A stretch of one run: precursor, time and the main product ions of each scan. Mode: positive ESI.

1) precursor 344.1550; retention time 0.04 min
226.1432|266;
301.1186|848;
302.1269|999;
303.1299|152;
328.1420|198

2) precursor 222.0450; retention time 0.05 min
76.0189|70;
141.9157|68;
166.0614|999;
167.0687|254;
169.0911|82;
178.0483|98;
179.0452|105;
182.0836|80;
183.0911|404;
211.1212|975

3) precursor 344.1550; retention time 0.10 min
301.1184|763;
302.1250|999;
303.1295|90;
328.1430|192

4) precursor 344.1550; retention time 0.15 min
301.1188|700;
302.1258|999;
303.1288|82;
328.1426|128

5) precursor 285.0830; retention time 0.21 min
242.0482|111;
243.0563|999;
244.0587|117;
245.0535|22;
269.0718|85

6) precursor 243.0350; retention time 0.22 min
165.0096|276;
166.0627|999;
167.0689|277;
182.0812|550;
183.0887|650;
198.0344|206;
199.0411|68;
213.0456|954;
214.0511|418;
215.0600|171

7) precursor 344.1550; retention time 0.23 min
184.0966|75;
272.1131|83;
286.1069|249;
300.1336|177;
301.1192|999;
301.1427|135;
302.1232|307;
303.1228|60;
328.1418|249;
329.1442|65

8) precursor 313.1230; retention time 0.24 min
166.0633|323;
167.0695|481;
178.0629|203;
192.0655|541;
219.0767|481;
220.0839|999;
221.0868|227;
294.0997|551;
295.1052|304;
296.1143|620

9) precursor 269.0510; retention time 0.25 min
139.0522|266;
153.0537|484;
154.0626|549;
166.0621|737;
167.0697|999;
196.0106|199;
196.0200|671;
197.0290|459;
198.0276|309;
198.0368|450

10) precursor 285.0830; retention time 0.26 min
242.0482|132;
243.0562|999;
244.0586|132;
245.0537|27;
269.0717|83

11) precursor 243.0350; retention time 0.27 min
165.0095|242;
166.0629|999;
167.0689|281;
181.0729|76;
182.0811|544;
183.0889|710;
198.0347|229;
213.0455|998;
214.0512|386;
215.0603|206

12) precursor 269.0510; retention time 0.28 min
166.0622|194;
167.0704|956;
168.0750|150;
180.0804|130;
186.0362|166;
197.0269|302;
198.0343|999;
199.0416|767;
211.1201|230;
240.0714|131

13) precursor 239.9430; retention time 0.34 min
140.9154|999;
148.1015|32;
154.9488|31;
156.9604|109;
158.9252|589;
166.0619|35;
182.9598|200;
183.9590|38;
195.0877|93;
213.0482|101

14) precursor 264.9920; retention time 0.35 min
108.9601|54;
207.0898|52;
208.0872|181;
208.1012|53;
209.0933|194;
211.1173|85;
222.1006|395;
223.1081|999;
224.1151|465;
236.1160|254

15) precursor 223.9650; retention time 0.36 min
139.0486|159;
139.0558|125;
140.0469|218;
154.0635|200;
166.0621|711;
167.0716|999;
168.0658|114;
168.0789|135;
181.0696|126;
181.0765|136

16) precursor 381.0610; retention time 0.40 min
161.0146|826;
187.1787|58;
189.1116|72;
195.0893|999;
196.0927|51;
227.0612|65;
237.0459|59;
254.0722|809;
255.0747|56;
325.1462|136

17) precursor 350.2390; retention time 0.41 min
222.0999|321;
223.1077|999;
224.1107|73;
236.1158|91;
237.1215|34;
250.1314|118;
251.1381|63;
252.1468|284;
264.1472|130;
278.1630|232

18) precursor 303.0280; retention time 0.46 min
143.0873|479;
153.0151|860;
155.0471|225;
165.0167|255;
169.0613|319;
183.0406|330;
187.0365|445;
201.0517|438;
229.0467|999;
257.0386|321

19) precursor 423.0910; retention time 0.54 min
141.0672|221;
169.0619|545;
197.0542|253;
200.0442|360;
215.0688|313;
217.0488|548;
243.0620|999;
244.0670|157;
257.0419|173;
271.0587|735

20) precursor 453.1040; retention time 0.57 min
191.0315|999;
192.0346|40;
203.0306|37;
271.0580|41;
301.0685|294;
313.0685|272;
317.0632|96;
343.0788|274;
344.0835|43;
411.1058|128

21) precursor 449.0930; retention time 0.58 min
160.0377|31;
163.0367|41;
191.0315|278;
271.1420|80;
287.0549|55;
297.0373|999;
298.0417|146;
299.0497|38;
303.0476|225;
327.0476|50

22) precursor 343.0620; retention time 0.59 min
152.0625|431;
163.0365|999;
164.0386|207;
175.0350|234;
177.0700|227;
191.0324|636;
213.0513|223;
225.0970|844;
241.0423|225;
253.0893|250

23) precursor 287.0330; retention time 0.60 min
115.0525|320;
127.0531|250;
128.0608|736;
139.0520|993;
153.0151|999;
155.0433|186;
155.0503|215;
171.0379|269;
184.0495|308;
229.0468|397

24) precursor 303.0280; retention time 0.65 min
137.0218|374;
153.0172|664;
155.0476|999;
156.0504|280;
183.0408|489;
184.0471|385;
187.0370|199;
211.0353|214;
229.0452|644;
245.0432|245

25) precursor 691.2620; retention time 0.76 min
385.1670|267;
407.1420|189;
425.1607|501;
453.1570|344;
471.1652|365;
485.1764|465;
513.1741|999;
514.1815|319;
531.1906|531;
532.1896|175

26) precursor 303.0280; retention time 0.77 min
127.0478|161;
147.0342|160;
153.0177|314;
155.0464|999;
173.0582|580;
183.0354|250;
184.0428|152;
187.0396|180;
229.0481|520;
230.0531|190

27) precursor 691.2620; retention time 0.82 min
277.1188|310;
279.1357|357;
289.1138|400;
305.1143|306;
347.1310|299;
349.1410|368;
375.1246|310;
407.1527|324;
425.1564|999;
429.1562|364

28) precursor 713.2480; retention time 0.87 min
471.1612|152;
471.1801|150;
485.1811|233;
513.1750|333;
531.1844|364;
617.2017|132;
635.2114|710;
636.2152|136;
653.2227|237;
713.2457|999

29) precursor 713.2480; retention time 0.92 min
367.1494|104;
471.1711|206;
485.1794|160;
513.1769|238;
531.1861|311;
617.2019|142;
635.2124|778;
636.2156|231;
653.2244|239;
713.2451|999

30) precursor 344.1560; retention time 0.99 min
145.0990|65;
182.0814|95;
219.1216|57;
258.0971|64;
272.1156|245;
273.1161|83;
301.1161|999;
302.1203|324;
302.1353|82;
328.1381|66

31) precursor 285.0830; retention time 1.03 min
242.0487|74;
243.0564|999;
244.0592|80

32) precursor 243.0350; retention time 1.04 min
165.0100|320;
166.0626|973;
167.0697|328;
181.0749|128;
182.0827|501;
183.0892|520;
198.0350|229;
213.0459|999;
214.0510|388;
215.0608|133

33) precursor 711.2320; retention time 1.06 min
305.1129|197;
321.1061|215;
335.1246|212;
395.1466|199;
409.1206|274;
423.1443|999;
424.1432|284;
427.1375|188;
441.1572|332;
469.1428|205

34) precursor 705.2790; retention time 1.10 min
449.1935|174;
485.1803|212;
499.1950|210;
513.1749|348;
527.1920|305;
545.2023|570;
595.2203|204;
613.2285|493;
627.2410|237;
705.2768|999

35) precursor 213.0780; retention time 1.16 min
77.0369|94;
94.0638|999;
120.0401|98;
157.0670|79;
158.0737|90;
166.1495|81;
169.0976|77;
171.1154|65;
181.0701|68;
195.0882|269

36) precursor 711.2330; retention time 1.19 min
235.1069|242;
249.1244|211;
265.1201|283;
275.1075|356;
277.1166|261;
307.1053|245;
317.1176|224;
363.1190|264;
423.1442|999;
424.1417|279

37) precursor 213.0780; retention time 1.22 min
77.0388|267;
94.0592|561;
94.0653|999;
103.9386|125;
142.0731|152;
145.1041|121;
157.0968|172;
167.0833|103;
169.0668|128;
170.1079|114

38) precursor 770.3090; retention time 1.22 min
455.1674|113;
473.1793|155;
483.1625|160;
487.1968|146;
501.1767|236;
505.2072|98;
515.1892|446;
516.1962|109;
533.2020|999;
534.2044|186

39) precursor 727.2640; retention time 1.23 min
225.0910|579;
279.1327|563;
303.1352|945;
305.1183|570;
315.1388|566;
337.1373|749;
347.1274|764;
349.1426|713;
407.1491|999;
425.1542|629

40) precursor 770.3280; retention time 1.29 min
455.1693|99;
473.1781|179;
483.1605|128;
487.1942|224;
501.1743|176;
505.2031|100;
515.1927|257;
516.1901|88;
533.2010|999;
534.1995|204

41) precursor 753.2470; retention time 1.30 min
259.1097|112;
331.1290|119;
367.1225|120;
405.1301|157;
433.1279|168;
451.1398|142;
465.1538|999;
466.1544|145;
469.1469|405;
493.1498|145

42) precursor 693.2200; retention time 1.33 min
365.1348|113;
433.1249|127;
447.1411|262;
448.1418|95;
465.1532|132;
487.1730|159;
493.1489|432;
511.1590|221;
633.2008|132;
693.2180|999

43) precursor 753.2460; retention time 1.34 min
465.1505|836;
469.1490|335;
493.1452|504;
493.1615|268;
494.1486|273;
511.1595|999;
512.1645|364;
525.1740|236;
633.1929|275;
693.2089|286

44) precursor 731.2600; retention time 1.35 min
301.1212|346;
349.1338|385;
359.1181|318;
389.1329|421;
401.1331|339;
433.1381|769;
451.1331|493;
465.1456|999;
469.1529|628;
479.1287|532

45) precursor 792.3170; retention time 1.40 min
515.1921|49;
533.2004|486;
534.2035|79;
551.2116|40;
575.2089|35;
637.2289|114;
638.2332|37;
655.2401|134;
656.2373|28;
792.3101|999

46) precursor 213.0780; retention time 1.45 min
94.0643|999;
120.0482|112;
136.0599|143;
145.0597|166;
156.0916|115;
168.0802|146;
169.0589|112;
183.0893|233;
184.0971|115;
195.0914|302

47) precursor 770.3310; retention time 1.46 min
455.1671|84;
473.1768|126;
487.1969|124;
501.1743|223;
515.1904|457;
516.1912|73;
533.2013|999;
534.2014|217;
551.2104|72;
615.2430|71

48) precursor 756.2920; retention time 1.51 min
445.1992|45;
497.1798|324;
498.1815|44;
619.2183|999;
620.2218|214;
756.2888|217

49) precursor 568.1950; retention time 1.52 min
85.0272|88;
99.0407|75;
103.0374|154;
127.0373|402;
145.0470|999;
169.0496|206;
187.0471|104;
187.0587|163;
271.0812|197;
511.1503|89

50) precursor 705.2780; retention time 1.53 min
261.1259|517;
277.1219|435;
321.1501|477;
335.1307|398;
347.1236|999;
349.1399|799;
367.1528|592;
409.1624|488;
425.1547|482;
439.1748|475

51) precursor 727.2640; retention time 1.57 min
471.1786|656;
472.1839|158;
485.1773|183;
499.1954|172;
513.1749|133;
527.1888|145;
545.2009|208;
617.2028|158;
635.2130|473;
727.2603|999

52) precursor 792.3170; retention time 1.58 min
469.1840|107;
473.1791|237;
487.1929|200;
497.1802|95;
501.1724|199;
515.1891|392;
516.1932|137;
533.2009|999;
534.2065|223;
637.2314|181

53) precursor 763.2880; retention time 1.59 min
261.1193|241;
295.1306|241;
305.1071|322;
305.1196|248;
317.1135|342;
355.1563|904;
383.1464|999;
393.1303|415;
465.1548|316;
469.1473|397

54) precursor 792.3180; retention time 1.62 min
487.2010|28;
515.1874|46;
533.2006|344;
534.2043|65;
551.2137|37;
637.2142|53;
637.2321|169;
638.2311|44;
655.2376|80;
792.3103|999

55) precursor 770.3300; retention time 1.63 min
473.1729|96;
483.1691|97;
487.1953|162;
501.1742|166;
505.2027|108;
515.1890|425;
516.1915|104;
533.1992|999;
534.2017|276;
615.2460|168

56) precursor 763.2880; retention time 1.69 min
465.1585|175;
493.1514|260;
511.1585|389;
653.2178|260;
671.2315|388;
672.2365|224;
685.2523|165;
731.2570|267;
745.2700|240;
763.2876|999

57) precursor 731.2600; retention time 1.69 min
324.1208|315;
375.1172|309;
405.1326|407;
433.1254|784;
451.1334|397;
465.1540|752;
467.1680|313;
483.1564|454;
493.1486|999;
511.1635|790

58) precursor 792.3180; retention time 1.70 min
377.1109|515;
397.1591|542;
409.1648|580;
413.1536|456;
427.1689|541;
455.1750|469;
473.1810|999;
483.1683|645;
501.1772|705;
533.2031|850

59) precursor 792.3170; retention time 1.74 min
511.1528|166;
533.1973|484;
534.2079|140;
551.2124|140;
637.2316|327;
638.2371|138;
655.2389|120;
757.2798|130;
773.3067|271;
792.3147|999

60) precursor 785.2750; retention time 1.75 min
383.1432|499;
459.1805|503;
465.1526|356;
469.1476|345;
483.1657|290;
487.1711|999;
493.1519|331;
511.1588|619;
529.1741|443;
633.1952|298

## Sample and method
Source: Swietenia macrophylla
MS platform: Xevo G2-S QTof
Preparation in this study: Leaves extracted with dichloromethane by ultrasound, cleaned on a C18 SPE cartridge, run on a BEH C18 column with a water/acetonitrile 0.1% formic acid gradient, Xevo G2-S QTof, ESI positive, DDA Top5.
Method: UPLC Xevo G2-S QTof, ESI positive, DDA, BEH C18
Material: leaves
Extract: dichloromethane extract, C18 SPE cleaned
Study: Propagating annotations of molecular networks using isolated standard: The case study of the Swietenia macrophylla
MassIVE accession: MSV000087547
